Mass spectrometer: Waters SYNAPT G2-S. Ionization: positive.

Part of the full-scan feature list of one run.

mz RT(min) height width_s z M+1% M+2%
113.052 11.44 3.0e2 3 - - -
225.108 11.44 2.4e2 2 - - -
171.144 11.45 6.1e2 6 - - -
563.240 11.45 4.2e2 3 - - -
428.380 11.45 3.1e2 4 - - -
823.358 11.45 4.2e2 6 - - -
155.123 11.48 5.7e2 3 - - -
151.091 11.48 5.2e2 4 - - -
182.957 11.48 4.0e2 8 - - -
99.504 11.48 2.5e2 7 - - -
163.090 11.48 2.4e2 4 - - -
481.233 11.49 5.1e2 4 - - -
119.079 11.49 2.9e2 4 - - -
200.142 11.49 2.7e2 8 - - -
748.471 11.49 2.6e2 4 - - -
251.199 11.49 2.5e2 4 - - -
156.883 11.49 2.3e2 6 - - -
427.289 11.50 4.0e2 5 - - -
300.223 11.50 2.6e2 4 - - -
577.149 11.50 4.1e2 2 - - -
358.173 11.50 4.0e2 4 - - -
289.217 11.50 3.8e2 5 - - -
229.140 11.50 2.9e2 4 - - -
218.149 11.50 2.7e2 4 - - -
295.224 11.51 2.6e2 2 - - -
312.328 11.51 2.6e2 1 - - -
495.255 11.51 2.6e2 5 - - -
211.164 11.51 4.8e2 5 - - -
297.217 11.51 4.3e2 1 - - -
481.224 11.51 4.2e2 3 - - -
457.298 11.51 4.2e2 4 - - -
465.249 11.51 3.5e2 3 - - -
175.143 11.51 2.7e2 14 - - -
350.260 11.52 3.5e2 3 - - -
291.193 11.52 3.4e2 5 - - -
324.194 11.52 3.3e2 2 - - -
365.037 11.52 2.9e2 6 - - -
95.078 11.52 2.8e2 8 - - -
117.953 11.52 2.7e2 7 - - -
153.107 11.52 4.3e2 8 - - -
200.197 11.52 3.9e2 2 - - -
236.163 11.52 3.7e2 1 - - -
521.188 11.52 2.6e2 4 - - -
110.064 11.52 6.1e2 2 - - -
495.259 11.52 3.1e2 4 - - -
179.059 11.52 2.6e2 3 - - -
281.097 11.52 2.5e2 5 - - -
421.271 11.52 2.4e2 3 - - -
284.333 11.53 5.7e2 2 - - -
183.108 11.53 3.8e2 11 - - -
133.057 11.53 3.8e2 4 - - -
413.274 11.53 3.5e2 1 - - -
102.947 11.53 2.7e2 7 - - -
480.287 11.53 2.5e2 5 - - -
293.206 11.53 3.6e2 3 - - -
372.192 11.53 3.3e2 1 - - -
105.947 11.53 3.0e2 7 - - -
149.126 11.53 3.0e2 1 - - -
123.110 11.53 2.7e2 11 - - -
197.122 11.53 2.6e2 8 - - -
337.108 11.53 6.3e2 4 - - -
217.101 11.53 5.6e2 11 - - -
295.187 11.53 4.0e2 11 - - -
295.226 11.53 2.7e2 6 - - -
235.202 11.53 2.6e2 6 - - -
395.171 11.53 2.5e2 7 - - -
223.165 11.53 2.4e2 6 - - -
435.223 11.54 4.4e2 2 1 45 -
279.230 11.54 4.4e2 6 - - -
253.214 11.54 3.8e2 3 - - -
251.161 11.54 3.1e2 5 - - -
215.138 11.54 2.4e2 3 - - -
308.098 11.55 3.0e2 2 - - -
307.222 11.55 2.6e2 2 - - -
263.198 11.55 2.4e2 2 - - -
250.175 11.55 3.0e2 4 - - -
137.035 11.56 3.9e2 4 - - -
507.231 11.56 2.6e2 1 - - -
163.069 11.56 6.3e2 3 - - -
281.101 11.56 3.6e2 2 - - -
440.364 11.56 3.3e2 1 - - -
251.175 11.56 2.5e2 5 - - -
105.026 11.56 5.0e2 5 - - -
241.878 11.56 4.7e2 3 - - -
227.195 11.56 2.5e2 2 - - -
840.329 11.57 4.0e2 3 - - -
245.877 11.57 3.1e2 3 - - -
237.075 11.57 2.6e2 3 - - -
265.251 11.57 2.4e2 4 - - -
790.614 11.57 4.4e2 1 - - -
181.103 11.57 3.1e2 6 - - -
308.095 11.57 2.9e2 2 - - -
339.161 11.58 5.0e2 10 - - -
136.080 11.58 3.8e2 3 - - -
209.184 11.58 3.4e2 3 - - -
449.271 11.58 3.3e2 2 - - -
350.256 11.58 3.3e2 3 - - -
175.010 11.58 3.2e2 2 - - -
309.204 11.58 2.4e2 8 - - -
338.343 11.58 5.7e2 13 - - -
